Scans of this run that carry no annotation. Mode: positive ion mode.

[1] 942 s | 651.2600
mz = 336.120 relInt = 72
mz = 337.123 relInt = 100
mz = 338.126 relInt = 66

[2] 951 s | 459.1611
mz = 69.069 relInt = 6
mz = 89.059 relInt = 15
mz = 95.048 relInt = 11
mz = 95.084 relInt = 8
mz = 107.084 relInt = 9
mz = 109.064 relInt = 6
mz = 109.100 relInt = 9
mz = 121.064 relInt = 6
mz = 121.100 relInt = 11
mz = 123.116 relInt = 11
mz = 133.101 relInt = 7
mz = 135.116 relInt = 12
mz = 147.115 relInt = 8
mz = 149.022 relInt = 17
mz = 173.095 relInt = 6
mz = 193.048 relInt = 13
mz = 203.142 relInt = 6
mz = 207.062 relInt = 6
mz = 225.126 relInt = 6
mz = 231.135 relInt = 6
mz = 256.007 relInt = 6
mz = 361.160 relInt = 6
mz = 395.220 relInt = 7
mz = 459.158 relInt = 100

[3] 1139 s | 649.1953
mz = 139.072 relInt = 10
mz = 155.067 relInt = 12
mz = 197.113 relInt = 4
mz = 213.108 relInt = 7
mz = 255.154 relInt = 4
mz = 271.151 relInt = 9
mz = 371.236 relInt = 5
mz = 387.234 relInt = 9
mz = 429.281 relInt = 19
mz = 445.275 relInt = 5
mz = 465.252 relInt = 5
mz = 485.305 relInt = 5
mz = 487.323 relInt = 100
mz = 521.279 relInt = 3
mz = 557.187 relInt = 6
mz = 649.196 relInt = 10

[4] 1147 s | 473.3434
mz = 95.084 relInt = 42
mz = 97.100 relInt = 44
mz = 105.069 relInt = 33
mz = 107.085 relInt = 44
mz = 109.100 relInt = 44
mz = 133.100 relInt = 45
mz = 145.100 relInt = 40
mz = 149.022 relInt = 59
mz = 157.100 relInt = 34
mz = 159.116 relInt = 36
mz = 161.095 relInt = 42
mz = 171.117 relInt = 38
mz = 305.157 relInt = 100
mz = 385.089 relInt = 47

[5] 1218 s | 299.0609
mz = 55.003 relInt = 37
mz = 72.015 relInt = 39
mz = 72.961 relInt = 35
mz = 95.086 relInt = 35
mz = 117.054 relInt = 40
mz = 119.085 relInt = 37
mz = 122.071 relInt = 36
mz = 132.175 relInt = 36
mz = 143.085 relInt = 62
mz = 145.100 relInt = 42
mz = 171.115 relInt = 64
mz = 172.841 relInt = 34
mz = 183.190 relInt = 35
mz = 188.960 relInt = 38
mz = 197.132 relInt = 81
mz = 211.147 relInt = 67
mz = 221.135 relInt = 35
mz = 225.163 relInt = 88
mz = 239.142 relInt = 76
mz = 239.178 relInt = 73
mz = 243.138 relInt = 57
mz = 253.191 relInt = 64
mz = 257.153 relInt = 74
mz = 271.147 relInt = 75
mz = 281.188 relInt = 62
mz = 284.117 relInt = 100
mz = 287.998 relInt = 58
mz = 292.340 relInt = 36

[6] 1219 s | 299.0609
mz = 65.088 relInt = 39
mz = 93.069 relInt = 69
mz = 104.013 relInt = 39
mz = 117.053 relInt = 78
mz = 119.085 relInt = 41
mz = 121.063 relInt = 64
mz = 143.085 relInt = 42
mz = 145.100 relInt = 42
mz = 147.116 relInt = 62
mz = 176.034 relInt = 40
mz = 181.159 relInt = 43
mz = 183.117 relInt = 46
mz = 211.111 relInt = 41
mz = 211.148 relInt = 58
mz = 225.127 relInt = 78
mz = 225.163 relInt = 90
mz = 229.122 relInt = 62
mz = 239.145 relInt = 43
mz = 239.178 relInt = 100
mz = 253.194 relInt = 88
mz = 267.116 relInt = 81
mz = 271.110 relInt = 72
mz = 271.146 relInt = 67
mz = 271.205 relInt = 72
mz = 281.157 relInt = 43
mz = 281.187 relInt = 88
mz = 284.117 relInt = 89
mz = 287.998 relInt = 79

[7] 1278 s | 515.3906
mz = 443.274 relInt = 2
mz = 515.391 relInt = 100

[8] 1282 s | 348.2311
mz = 50.990 relInt = 2
mz = 61.018 relInt = 2
mz = 64.035 relInt = 2
mz = 74.932 relInt = 2
mz = 106.117 relInt = 2
mz = 106.124 relInt = 3
mz = 125.873 relInt = 3
mz = 151.061 relInt = 2
mz = 236.188 relInt = 2
mz = 237.878 relInt = 2
mz = 301.188 relInt = 2
mz = 333.030 relInt = 5
mz = 348.231 relInt = 100

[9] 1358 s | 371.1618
mz = 73.978 relInt = 4
mz = 89.059 relInt = 4
mz = 120.158 relInt = 4
mz = 176.126 relInt = 3
mz = 235.235 relInt = 3
mz = 255.046 relInt = 5
mz = 255.084 relInt = 16
mz = 263.112 relInt = 3
mz = 329.192 relInt = 6
mz = 347.798 relInt = 3
mz = 348.375 relInt = 4
mz = 371.164 relInt = 100

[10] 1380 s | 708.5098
mz = 383.138 relInt = 7
mz = 439.202 relInt = 33
mz = 495.264 relInt = 100
mz = 551.326 relInt = 20
mz = 607.385 relInt = 2

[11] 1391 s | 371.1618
mz = 52.981 relInt = 2
mz = 58.028 relInt = 3
mz = 89.059 relInt = 3
mz = 174.869 relInt = 2
mz = 199.059 relInt = 3
mz = 211.100 relInt = 2
mz = 225.957 relInt = 2
mz = 255.086 relInt = 9
mz = 262.930 relInt = 2
mz = 275.782 relInt = 2
mz = 329.193 relInt = 12
mz = 371.162 relInt = 100

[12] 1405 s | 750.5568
mz = 57.069 relInt = 4
mz = 70.961 relInt = 3
mz = 71.085 relInt = 14
mz = 76.096 relInt = 3
mz = 85.100 relInt = 8
mz = 87.939 relInt = 3
mz = 108.100 relInt = 3
mz = 145.167 relInt = 3
mz = 174.992 relInt = 3
mz = 327.077 relInt = 100
mz = 341.107 relInt = 3
mz = 453.218 relInt = 99
mz = 579.358 relInt = 41
mz = 581.562 relInt = 3
mz = 649.909 relInt = 2
mz = 690.314 relInt = 3
mz = 705.497 relInt = 6
mz = 736.718 relInt = 3

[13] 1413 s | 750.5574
mz = 71.085 relInt = 13
mz = 85.100 relInt = 8
mz = 86.993 relInt = 3
mz = 108.976 relInt = 3
mz = 119.137 relInt = 4
mz = 122.865 relInt = 4
mz = 123.096 relInt = 4
mz = 161.022 relInt = 4
mz = 193.241 relInt = 3
mz = 253.148 relInt = 3
mz = 258.972 relInt = 4
mz = 283.261 relInt = 4
mz = 288.187 relInt = 3
mz = 327.077 relInt = 100
mz = 437.183 relInt = 3
mz = 453.163 relInt = 4
mz = 453.218 relInt = 90
mz = 502.157 relInt = 4
mz = 542.403 relInt = 3
mz = 564.780 relInt = 4
mz = 579.359 relInt = 44
mz = 584.868 relInt = 4
mz = 705.495 relInt = 6
mz = 714.509 relInt = 5

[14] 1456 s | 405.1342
mz = 72.894 relInt = 4
mz = 115.964 relInt = 93
mz = 127.999 relInt = 11
mz = 130.999 relInt = 7
mz = 133.974 relInt = 100
mz = 139.987 relInt = 6
mz = 139.999 relInt = 5
mz = 140.995 relInt = 10
mz = 142.999 relInt = 12
mz = 145.015 relInt = 32
mz = 149.010 relInt = 4
mz = 154.999 relInt = 4
mz = 155.035 relInt = 12
mz = 155.995 relInt = 23
mz = 156.990 relInt = 34
mz = 158.009 relInt = 5
mz = 161.009 relInt = 12
mz = 168.030 relInt = 8
mz = 169.051 relInt = 4
mz = 171.030 relInt = 6
mz = 173.047 relInt = 18
mz = 196.061 relInt = 6
mz = 211.098 relInt = 15
mz = 213.930 relInt = 26
mz = 231.941 relInt = 28
mz = 236.946 relInt = 10
mz = 241.107 relInt = 10
mz = 346.210 relInt = 4

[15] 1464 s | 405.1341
mz = 115.964 relInt = 88
mz = 116.983 relInt = 5
mz = 128.000 relInt = 11
mz = 130.999 relInt = 7
mz = 133.974 relInt = 100
mz = 139.999 relInt = 6
mz = 140.995 relInt = 5
mz = 143.000 relInt = 15
mz = 145.015 relInt = 30
mz = 149.010 relInt = 4
mz = 154.015 relInt = 6
mz = 155.036 relInt = 12
mz = 155.995 relInt = 23
mz = 156.990 relInt = 26
mz = 157.015 relInt = 6
mz = 158.010 relInt = 9
mz = 158.994 relInt = 4
mz = 161.010 relInt = 12
mz = 163.025 relInt = 5
mz = 168.031 relInt = 8
mz = 171.031 relInt = 5
mz = 173.047 relInt = 14
mz = 181.051 relInt = 6
mz = 211.098 relInt = 18
mz = 213.931 relInt = 21
mz = 231.941 relInt = 29
mz = 236.946 relInt = 5
mz = 241.108 relInt = 12

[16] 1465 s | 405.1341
mz = 115.964 relInt = 98
mz = 128.000 relInt = 11
mz = 131.000 relInt = 10
mz = 133.974 relInt = 100
mz = 139.987 relInt = 4
mz = 139.999 relInt = 10
mz = 140.995 relInt = 6
mz = 143.000 relInt = 15
mz = 145.015 relInt = 39
mz = 154.015 relInt = 6
mz = 155.036 relInt = 9
mz = 155.995 relInt = 26
mz = 156.990 relInt = 25
mz = 157.015 relInt = 5
mz = 158.010 relInt = 8
mz = 159.030 relInt = 7
mz = 161.010 relInt = 10
mz = 163.025 relInt = 7
mz = 168.032 relInt = 7
mz = 171.031 relInt = 7
mz = 173.046 relInt = 16
mz = 181.051 relInt = 6
mz = 199.061 relInt = 4
mz = 211.098 relInt = 18
mz = 213.930 relInt = 22
mz = 231.941 relInt = 28
mz = 236.946 relInt = 5
mz = 241.109 relInt = 13

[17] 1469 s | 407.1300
mz = 82.070 relInt = 6
mz = 115.964 relInt = 15
mz = 117.959 relInt = 83
mz = 118.979 relInt = 4
mz = 129.995 relInt = 7
mz = 132.994 relInt = 12
mz = 133.974 relInt = 15
mz = 135.970 relInt = 100
mz = 141.995 relInt = 4
mz = 144.010 relInt = 4
mz = 144.994 relInt = 11
mz = 147.011 relInt = 41
mz = 157.030 relInt = 9
mz = 157.991 relInt = 23
mz = 158.985 relInt = 19
mz = 163.004 relInt = 11
mz = 165.021 relInt = 8
mz = 173.025 relInt = 8
mz = 175.003 relInt = 7
mz = 175.041 relInt = 11
mz = 213.094 relInt = 14
mz = 215.927 relInt = 15
mz = 233.936 relInt = 36
mz = 243.103 relInt = 9
mz = 264.236 relInt = 4
mz = 340.882 relInt = 4
mz = 385.230 relInt = 4
mz = 391.115 relInt = 4

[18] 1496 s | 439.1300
mz = 191.035 relInt = 13
mz = 193.031 relInt = 47
mz = 195.010 relInt = 12
mz = 207.046 relInt = 28
mz = 209.027 relInt = 42
mz = 210.034 relInt = 19
mz = 219.046 relInt = 13
mz = 220.054 relInt = 12
mz = 221.062 relInt = 35
mz = 233.062 relInt = 17
mz = 233.081 relInt = 23
mz = 234.071 relInt = 54
mz = 235.078 relInt = 100
mz = 246.090 relInt = 13
mz = 248.086 relInt = 72
mz = 249.093 relInt = 20
mz = 251.073 relInt = 22
mz = 262.101 relInt = 15
mz = 275.108 relInt = 16
mz = 276.116 relInt = 27
mz = 288.981 relInt = 16
mz = 314.026 relInt = 13
mz = 334.167 relInt = 12
mz = 336.163 relInt = 55
mz = 411.113 relInt = 22
mz = 416.121 relInt = 33
mz = 434.129 relInt = 78
mz = 439.133 relInt = 17

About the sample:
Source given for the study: environmental samples
Acquired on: Q Exactive
Preparation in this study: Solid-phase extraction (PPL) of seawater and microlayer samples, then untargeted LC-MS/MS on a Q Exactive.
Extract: solid-phase extraction (PPL)
Material: dissolved organic matter
Setting: seaspray mesocosm
Study: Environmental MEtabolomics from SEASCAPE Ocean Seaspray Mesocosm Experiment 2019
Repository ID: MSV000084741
